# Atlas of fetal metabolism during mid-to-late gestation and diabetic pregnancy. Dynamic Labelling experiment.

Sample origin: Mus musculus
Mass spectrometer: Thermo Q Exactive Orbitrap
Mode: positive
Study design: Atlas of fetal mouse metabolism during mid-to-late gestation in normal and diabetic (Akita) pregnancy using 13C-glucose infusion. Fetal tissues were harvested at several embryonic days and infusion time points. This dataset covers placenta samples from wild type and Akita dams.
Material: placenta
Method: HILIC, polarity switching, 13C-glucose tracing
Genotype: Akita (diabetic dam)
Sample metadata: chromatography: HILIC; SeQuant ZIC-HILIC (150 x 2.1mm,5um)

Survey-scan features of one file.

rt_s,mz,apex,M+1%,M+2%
598,262.8870,3.1e4,-,-
598,263.0863,2.7e4,-,-
598,851.2605,2.6e4,33,-
598,204.9124,2.5e4,-,-
598,284.8688,2.4e4,-,-
598,245.0758,2.0e4,-,-
598,180.8940,1.5e4,-,-
598,306.8506,1.1e4,-,-
598,354.0247,1.1e4,-,-
598,285.0682,7.7e3,-,-
598,270.8835,5.2e3,-,-
601,355.0175,3.3e4,-,-
601,130.1224,6.9e3,-,-
605,142.9476,5.2e4,-,-
605,180.9034,9.8e3,-,-
605,249.0705,9.1e3,-,-
605,202.8851,6.1e3,-,-
608,164.9295,7.1e4,-,-
608,186.9114,3.2e4,-,-
608,226.9035,1.9e4,-,-
608,227.1146,1.2e4,-,-
608,242.9064,1.2e4,-,-
608,354.0342,6.3e3,-,-
608,332.8674,4.5e3,-,-
608,284.8875,3.8e3,-,-
608,242.8776,3.5e3,-,-
608,292.8750,3.1e3,-,-
612,266.8958,7.4e3,-,-
612,124.9373,7.3e3,-,-
612,207.9715,6.5e3,-,-
612,262.9059,5.4e3,-,-
612,346.8794,4.1e3,-,-
612,797.1900,3.4e3,-,-
612,112.1193,2.9e3,-,-
615,338.0291,1.9e4,-,-
615,246.9207,5.2e3,-,-
615,204.9220,4.3e3,-,-
615,202.9330,3.3e3,-,-
615,155.0810,2.6e3,-,-
615,424.8566,2.6e3,-,-
615,253.1787,2.6e3,-,-
615,284.2937,2.1e3,-,-
619,628.0638,7.4e4,23,-
619,132.0764,6.5e4,-,-
619,650.0454,4.6e4,19,-
619,258.1091,2.7e4,-,-
619,672.0275,2.3e4,-,-
619,152.0560,1.8e4,-,-
619,112.1081,1.3e4,-,-
619,627.1978,1.0e4,-,-
619,216.0655,8.1e3,-,-
619,234.0640,5.5e3,-,-
619,234.0664,4.1e3,-,-
619,446.1662,3.6e3,-,-
619,183.1375,3.6e3,-,-
619,324.8976,3.4e3,-,-
619,115.0501,3.2e3,-,-
619,317.9955,3.0e3,-,-
619,128.0816,2.9e3,-,-
619,137.0245,2.7e3,-,-
619,206.0664,2.7e3,-,-
619,173.0916,2.7e3,-,-
619,415.2093,2.4e3,-,-
619,200.2003,2.2e3,-,-
622,193.0942,6.6e4,-,-
622,466.0116,3.9e4,-,-
622,188.1150,3.2e4,-,-
622,102.1279,2.5e4,-,-
622,375.2222,2.2e4,-,-
622,609.0917,2.1e4,-,-
622,612.1021,2.0e4,-,-
622,487.9935,1.3e4,-,-
622,509.9751,6.4e3,-,-
622,93.0701,3.8e3,-,-
622,209.0592,3.6e3,-,-
626,484.9737,4.1e4,-,-
626,506.9558,1.2e4,-,-
626,775.2083,1.1e4,-,-
626,502.0004,9.1e3,-,-
626,528.9374,8.3e3,-,-
626,232.0397,3.7e3,-,-
626,280.0954,3.1e3,-,-
629,191.1133,5.0e3,-,-
629,101.0791,2.9e3,-,-
629,171.1000,2.8e3,-,-
632,112.1083,1.2e4,-,-
632,191.1635,3.0e3,-,-
636,537.0966,2.6e4,-,-
636,120.0806,2.6e3,-,-
636,141.1018,2.6e3,-,-
636,121.0646,2.4e3,-,-
639,205.1290,6.5e4,-,-
639,258.9790,6.1e4,14,16
639,280.9608,2.6e4,-,-
639,209.0681,2.1e4,-,-
639,154.9687,1.8e4,-,-
639,230.9894,1.5e4,-,-
639,252.9710,1.3e4,-,-
639,210.0604,1.3e4,-,-
639,483.9894,1.2e4,-,-
639,320.9531,1.1e4,-,-
639,147.0283,1.0e4,-,-
639,356.9552,9.5e3,-,-
639,274.9527,7.8e3,-,-
639,132.9868,7.2e3,-,-
639,378.9373,7.2e3,-,-
639,243.0253,6.8e3,-,-
639,112.0757,6.6e3,-,-
639,386.9246,6.4e3,-,-
639,448.0838,6.3e3,-,-
639,234.0885,4.8e3,-,-
639,296.9346,4.2e3,-,-
639,153.0653,3.3e3,-,-
639,170.1283,2.6e3,-,-
639,81.0451,2.4e3,-,-
639,88.0218,2.2e3,-,-
643,151.0861,3.0e3,-,-
643,187.0960,2.8e3,-,-
646,109.0761,4.5e4,-,-
646,139.0861,2.5e3,-,-
646,271.2254,2.4e3,-,-
649,362.9835,5.3e4,14,-
649,341.0018,3.9e4,-,-
649,384.9653,3.1e4,-,-
649,371.6028,2.7e4,-,-
649,326.0014,2.7e4,-,-
649,328.0735,2.3e4,-,-
649,329.0115,2.2e4,-,-
649,406.9472,2.0e4,-,-
649,742.1983,1.7e4,-,-
649,306.0918,1.6e4,-,-
649,365.9936,7.4e3,-,-
649,127.0387,6.0e3,-,-
649,440.9607,5.6e3,-,-
649,72.0448,3.4e3,-,-
649,185.1531,3.3e3,-,-
649,152.0702,2.9e3,-,-
649,445.1177,2.6e3,-,-
649,73.0652,2.1e3,-,-
653,266.9654,2.3e4,-,-
653,186.1595,8.0e3,-,-
653,617.1038,7.5e3,-,-
653,288.9473,6.6e3,-,-
653,310.9289,5.4e3,-,-
653,168.9891,3.7e3,-,-
653,332.9108,3.1e3,-,-
656,130.9574,2.3e3,-,-
660,223.1682,2.8e3,-,-
660,170.0807,2.2e3,-,-
663,112.1080,1.2e4,-,-
663,204.1468,1.0e4,-,-
663,158.1283,5.6e3,-,-
663,275.2568,2.1e3,-,-
667,353.0018,7.7e3,-,-
667,396.9143,5.7e3,-,-
667,115.1229,4.4e3,-,-
667,138.0909,3.2e3,-,-
667,213.1840,3.0e3,-,-
667,351.9357,2.8e3,-,-
667,143.0699,2.5e3,-,-
670,464.0792,3.8e4,-,-
670,332.8670,4.6e3,-,-
670,140.0369,4.5e3,-,-
670,122.0266,4.2e3,-,-
670,212.1271,3.1e3,-,-
670,149.1168,2.8e3,-,-
670,177.1269,2.6e3,-,-
670,252.1431,2.5e3,-,-
673,292.0343,3.4e3,-,-
673,171.1200,2.9e3,-,-
673,195.1374,2.5e3,-,-
673,284.8876,2.4e3,-,-
677,301.1509,1.8e4,-,-
677,459.6151,1.8e4,-,-
677,250.0371,6.3e3,-,-
677,303.9017,3.2e3,-,-
677,80.9482,3.2e3,-,-
680,213.1200,7.8e3,-,-
680,118.0814,5.5e3,-,-
680,292.8748,4.0e3,-,-
680,265.9172,2.6e3,-,-
680,227.1997,2.4e3,-,-
684,523.9956,3.9e4,-,-
684,499.0777,2.6e4,-,-
684,405.0076,2.1e4,-,-
684,155.0784,1.3e4,-,-
684,279.6849,1.2e4,47,-
684,177.0604,9.6e3,-,-
684,545.9773,9.3e3,-,-
684,70.0656,6.5e3,-,-
684,224.8803,4.7e3,-,-
684,217.0527,3.0e3,-,-
684,137.0705,2.6e3,-,-
684,121.0282,2.3e3,-,-
687,126.0216,2.9e4,-,-
687,83.0858,3.9e3,-,-
687,194.1363,2.1e3,-,-
691,341.0016,3.8e4,-,-
691,362.9834,1.7e4,-,-
691,145.1331,6.3e3,-,-
